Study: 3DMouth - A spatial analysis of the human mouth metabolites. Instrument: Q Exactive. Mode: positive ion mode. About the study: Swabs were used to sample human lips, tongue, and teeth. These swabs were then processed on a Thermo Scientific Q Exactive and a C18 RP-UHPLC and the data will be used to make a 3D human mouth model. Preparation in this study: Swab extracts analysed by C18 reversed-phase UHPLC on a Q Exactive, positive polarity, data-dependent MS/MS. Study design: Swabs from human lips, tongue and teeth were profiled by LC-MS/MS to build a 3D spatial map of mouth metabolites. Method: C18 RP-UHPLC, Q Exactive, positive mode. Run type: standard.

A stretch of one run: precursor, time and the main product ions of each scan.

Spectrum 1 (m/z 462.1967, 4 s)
+ (0-5%):
217.1093, 216.0969, 87.0450, 83.0503
++ (5-25%):
432.1987, 243.1253, 215.0950, 173.0827, 156.0749, 129.0556, 111.0457, 99.0454
+++ (25-60%):
431.1912
++++ (60-100%):
155.0724

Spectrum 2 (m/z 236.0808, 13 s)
+ (0-5%):
214.0889
++ (5-25%):
236.0801, 231.9332, 219.9327, 214.9260, 203.9379, 201.9228, 183.9119, 173.0830, 163.0279, 155.0705, 111.0454
+++ (25-60%):
169.9329
++++ (60-100%):
213.9225

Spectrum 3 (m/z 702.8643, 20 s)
+ (0-5%):
430.9196, 294.9442, 227.9584, 226.9199
++ (5-25%):
362.9260, 226.9306
+++ (25-60%):
158.9641, 90.9771
++++ (60-100%):
226.9513

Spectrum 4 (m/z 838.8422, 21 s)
+ (0-5%):
500.9254, 496.0779
++ (5-25%):
430.9217, 362.9330, 294.9440
+++ (25-60%):
158.9643, 90.9781
++++ (60-100%):
226.9513

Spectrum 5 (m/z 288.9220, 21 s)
+ (0-5%):
114.0931
++ (5-25%):
158.1198
+++ (25-60%):
220.9343
++++ (60-100%):
90.9771

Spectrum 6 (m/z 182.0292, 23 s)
+ (0-5%):
161.0090, 158.0167, 141.9585
++ (5-25%):
160.0136, 159.9691, 156.9974, 144.9974, 131.9741, 130.9819, 116.9664
+++ (25-60%):
113.9639
++++ (60-100%):
159.0130

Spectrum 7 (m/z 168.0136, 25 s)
+ (0-5%):
144.0012, 131.9819
++ (5-25%):
146.9955, 145.9997, 116.9664, 84.9602
+++ (25-60%):
130.9819
++++ (60-100%):
144.9975

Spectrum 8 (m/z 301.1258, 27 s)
+ (0-5%):
283.1241, 269.8083, 157.8810, 142.1894, 83.9208
++ (5-25%):
155.0716
++++ (60-100%):
301.1255

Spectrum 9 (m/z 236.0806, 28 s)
+ (0-5%):
185.9295
++ (5-25%):
231.9335, 214.0890, 193.0988, 183.9147, 173.0831, 163.0302, 111.0458
+++ (25-60%):
236.0806, 203.9416, 201.9227, 169.9332, 155.0724
++++ (60-100%):
213.9260

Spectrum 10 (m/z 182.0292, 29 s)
+ (0-5%):
161.0093, 158.0169, 100.1125, 90.9482
++ (5-25%):
160.0136, 159.9690, 156.9973, 144.9974, 141.9585, 130.9819, 116.9664
+++ (25-60%):
131.9742, 113.9639
++++ (60-100%):
159.0130

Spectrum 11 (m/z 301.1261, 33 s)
+ (0-5%):
158.9301, 155.0715, 140.8914
++++ (60-100%):
301.1257

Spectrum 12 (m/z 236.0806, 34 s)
++ (5-25%):
236.0804, 231.9330, 219.9364, 214.9272, 214.0888, 203.9383, 201.9229, 185.9306, 183.9147, 173.0835, 163.0295, 155.0724
+++ (25-60%):
169.9328
++++ (60-100%):
213.9226

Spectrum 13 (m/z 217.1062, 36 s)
+ (0-5%):
127.0755, 87.0446
++ (5-25%):
199.0963, 194.9432, 174.0840, 156.0736, 129.0547, 101.0601, 89.0602, 83.0497
+++ (25-60%):
173.0807, 111.0443
++++ (60-100%):
217.1054, 155.0701

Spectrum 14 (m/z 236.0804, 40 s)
+ (0-5%):
214.9249
++ (5-25%):
231.9332, 219.9370, 214.0889, 203.9385, 201.9227, 183.9148, 181.0639, 173.0833, 163.0300, 155.0703
+++ (25-60%):
236.0809, 169.9327
++++ (60-100%):
213.9224

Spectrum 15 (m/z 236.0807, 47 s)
++ (5-25%):
231.9368, 219.9369, 214.0886, 203.9382, 201.9258, 185.9307, 183.9121, 173.0834, 163.0300, 155.0702, 111.0460
+++ (25-60%):
236.0805, 169.9329
++++ (60-100%):
213.9224

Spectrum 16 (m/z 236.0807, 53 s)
++ (5-25%):
231.9332, 219.9355, 214.9254, 214.0886, 203.9383, 201.9224, 185.9298, 183.9122, 173.0832, 163.0296
+++ (25-60%):
236.0803, 169.9328, 155.0703
++++ (60-100%):
213.9224

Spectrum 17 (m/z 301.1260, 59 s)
+ (0-5%):
278.8929
++++ (60-100%):
301.1258

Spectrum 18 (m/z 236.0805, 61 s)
++ (5-25%):
231.9368, 219.9367, 214.9256, 214.0889, 203.9382, 201.9226, 183.9146, 173.0832, 163.0276, 155.0704, 111.0454
+++ (25-60%):
236.0805, 169.9328
++++ (60-100%):
213.9225

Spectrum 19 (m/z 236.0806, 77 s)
+ (0-5%):
84.9605
++ (5-25%):
231.9372, 219.9366, 214.9263, 214.0887, 203.9383, 201.9229, 183.9125, 173.0838, 163.0301
+++ (25-60%):
236.0842, 169.9327, 155.0724
++++ (60-100%):
213.9225

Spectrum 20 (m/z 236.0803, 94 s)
++ (5-25%):
231.9339, 219.9366, 214.9244, 214.0894, 203.9381, 201.9232, 183.9145, 173.0832, 163.0300, 111.0452
+++ (25-60%):
236.0801, 169.9329, 155.0703
++++ (60-100%):
213.9225

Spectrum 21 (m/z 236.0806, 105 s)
++ (5-25%):
231.9333, 219.9371, 214.9268, 203.9387, 201.9224, 193.0998, 183.9147, 173.0832, 163.0301, 111.0457
+++ (25-60%):
236.0806, 169.9328, 155.0723
++++ (60-100%):
213.9225

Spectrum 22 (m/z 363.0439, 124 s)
++ (5-25%):
354.0670, 338.3561, 336.0540, 335.0511, 208.0418, 149.0248, 117.9797, 103.1359
+++ (25-60%):
363.0489
++++ (60-100%):
353.0592

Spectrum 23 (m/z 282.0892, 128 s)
++ (5-25%):
219.0798, 213.1166, 207.0460, 205.0472, 204.0464, 159.0128, 125.0907, 109.0494, 92.0509, 89.0602
+++ (25-60%):
158.0092, 124.0870, 108.0448
++++ (60-100%):
206.0431

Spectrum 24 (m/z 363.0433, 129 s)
++ (5-25%):
355.0648, 354.0664, 335.0538, 271.0890, 208.0399, 178.9969, 149.0246, 132.9840
++++ (60-100%):
353.0584

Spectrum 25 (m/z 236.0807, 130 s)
++ (5-25%):
231.9366, 214.9248, 214.0887, 203.9415, 201.9227, 183.9150, 177.0565, 173.0835, 163.0301, 111.0458
+++ (25-60%):
236.0800, 169.9327, 155.0702
++++ (60-100%):
213.9225

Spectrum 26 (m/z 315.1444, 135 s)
+ (0-5%):
194.0934, 149.0609
++ (5-25%):
315.1485, 272.0367, 165.0671, 151.0879, 123.0926, 116.0292, 108.0445, 92.0508
++++ (60-100%):
271.0316, 156.0112, 139.0865, 122.0603

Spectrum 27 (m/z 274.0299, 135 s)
+ (0-5%):
118.0248, 116.0289, 111.0646
++ (5-25%):
232.9319, 159.0126, 110.0616, 109.0493, 93.0531
+++ (25-60%):
157.0149, 92.0499
++++ (60-100%):
158.0091, 156.0112, 108.0447

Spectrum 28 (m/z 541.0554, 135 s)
++ (5-25%):
272.0382, 108.0449, 92.0508
+++ (25-60%):
271.0313
++++ (60-100%):
156.0112

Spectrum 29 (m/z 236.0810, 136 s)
++ (5-25%):
231.9374, 219.9370, 203.9413, 201.9256, 193.0990, 183.9146, 173.0831, 163.0301, 111.0453, 84.9604
+++ (25-60%):
236.0844, 169.9352, 155.0701
++++ (60-100%):
213.9223

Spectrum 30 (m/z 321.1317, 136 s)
+ (0-5%):
280.2148, 261.1351, 208.0633, 199.0503, 156.0738, 129.0561
++ (5-25%):
173.0809, 155.0702, 111.0456
+++ (25-60%):
217.1070
++++ (60-100%):
321.1317
